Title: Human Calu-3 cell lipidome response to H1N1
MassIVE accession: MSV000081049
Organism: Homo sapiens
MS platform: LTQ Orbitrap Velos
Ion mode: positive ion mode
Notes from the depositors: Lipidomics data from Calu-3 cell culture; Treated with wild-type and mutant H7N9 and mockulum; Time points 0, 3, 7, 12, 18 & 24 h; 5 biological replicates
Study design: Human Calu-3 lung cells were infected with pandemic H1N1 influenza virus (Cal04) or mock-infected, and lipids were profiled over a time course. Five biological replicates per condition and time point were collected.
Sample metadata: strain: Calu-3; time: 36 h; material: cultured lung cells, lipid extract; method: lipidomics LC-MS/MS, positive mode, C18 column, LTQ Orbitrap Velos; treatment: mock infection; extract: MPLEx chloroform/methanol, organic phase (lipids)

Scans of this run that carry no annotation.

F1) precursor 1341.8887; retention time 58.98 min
481.3605:3 498.1648:3 590.9218:8 622.3707:4 652.5606:4 677.5579:6 803.2505:7 810.9562:7 970.8424:6 1033.3801:8 1120.9989:12 1138.7412:7 1179.7456:5 1223.6625:4 1255.0061:8 1267.9768:9 1280.1500:5 1281.8158:18 1298.5148:8 1309.2955:9 1323.7439:100

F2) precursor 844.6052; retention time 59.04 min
184.0675:6 464.3553:2 659.6912:6 703.6261:2 721.6185:2 785.5675:100 786.7799:2

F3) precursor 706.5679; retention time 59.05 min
184.0730:100 313.2731:12 314.2768:16 315.2799:9 393.2950:3

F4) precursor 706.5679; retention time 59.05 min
143.1764:7 393.3664:23 465.3674:11 521.4632:26 565.6847:33 574.4548:14 628.6539:24 647.7031:27 664.1281:100 688.7152:14

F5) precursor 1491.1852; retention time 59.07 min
718.6613:2 719.8401:4 720.6497:34 732.6322:4 734.6978:9 744.6852:6 745.7034:9 746.6410:100 747.6218:13 748.7755:3 758.6944:4 760.6828:24 761.7233:3 772.5923:38 773.7273:4 786.7547:7 788.7162:2 831.7130:2 903.6736:3 929.6736:10 955.7975:3 1433.2646:6

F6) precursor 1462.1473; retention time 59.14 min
339.3528:6 340.2054:2 364.3335:28 365.2645:11 367.3635:10 368.4075:6 392.3322:21 393.3927:15 589.6567:9 590.7307:20 591.6487:7 712.6600:5 713.7188:3 714.6795:3 730.6876:69 731.6334:100 732.6417:56 744.6811:3 757.3380:2 952.8658:5 953.8420:18 954.9481:17 981.9453:12 982.9646:11 1321.1715:3

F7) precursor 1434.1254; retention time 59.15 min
313.3037:6 339.3322:4 364.2699:21 367.4178:10 392.3193:45 563.6313:14 589.5779:14 686.7462:3 703.7646:4 704.6135:61 712.6082:6 729.6062:4 730.6141:100 731.6569:2 926.8243:18 954.8826:8 980.9460:28 1293.0510:4

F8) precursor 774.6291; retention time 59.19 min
183.9937:100 184.9832:23 186.0251:9 505.5195:4 509.4184:2 519.5138:4

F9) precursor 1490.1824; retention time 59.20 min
339.4018:7 480.3716:4 587.7589:3 605.6497:9 616.7942:3 619.5537:48 690.6805:5 717.7468:7 718.6646:40 720.5735:18 730.7363:15 732.7756:7 744.6885:80 745.5889:11 746.6757:100 758.7317:12 760.5795:51 770.6869:17 772.6110:49 773.3207:4 786.6733:14 798.6643:8 803.9315:3 812.7773:9 857.6886:3 883.3475:3 927.6833:8 929.7156:11 953.9382:4 955.7946:4 981.7710:4 983.6259:4 1010.9260:6 1098.4381:5 1130.6094:7 1431.2377:18

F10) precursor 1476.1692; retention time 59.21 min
364.2476:5 392.3262:7 604.9456:8 605.6697:100 631.6858:4 698.7236:3 706.6442:2 716.4755:3 718.5610:3 730.6454:40 732.7434:3 746.5905:78 758.6552:4 772.5569:6 773.7759:3 785.7196:2 786.6041:3 836.7755:4 955.9615:5 956.7111:3 969.1237:5 996.8817:14 1335.2346:3 1379.0800:3 1402.0955:5 1416.9685:5

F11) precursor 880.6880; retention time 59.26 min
208.2130:20 255.8041:17 380.1852:9 570.3771:14 599.5978:20 693.4071:14 697.5270:31 769.7993:19 793.5474:43 821.9481:71 862.7378:50 863.6176:100 876.2605:34

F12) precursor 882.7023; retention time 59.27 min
292.9700:12 359.2641:29 396.4855:45 478.3511:45 492.3637:15 504.7370:9 542.5343:16 562.6945:30 580.1526:8 598.3959:27 599.8038:26 600.6619:100 603.6317:41 623.3201:26 636.7249:8 639.7755:12 649.9476:40 700.0664:16 720.5880:31 731.5734:22 784.9146:35 795.6403:34 822.7161:53 823.7157:81 846.7925:56 848.3325:40 864.9573:28 865.6307:88
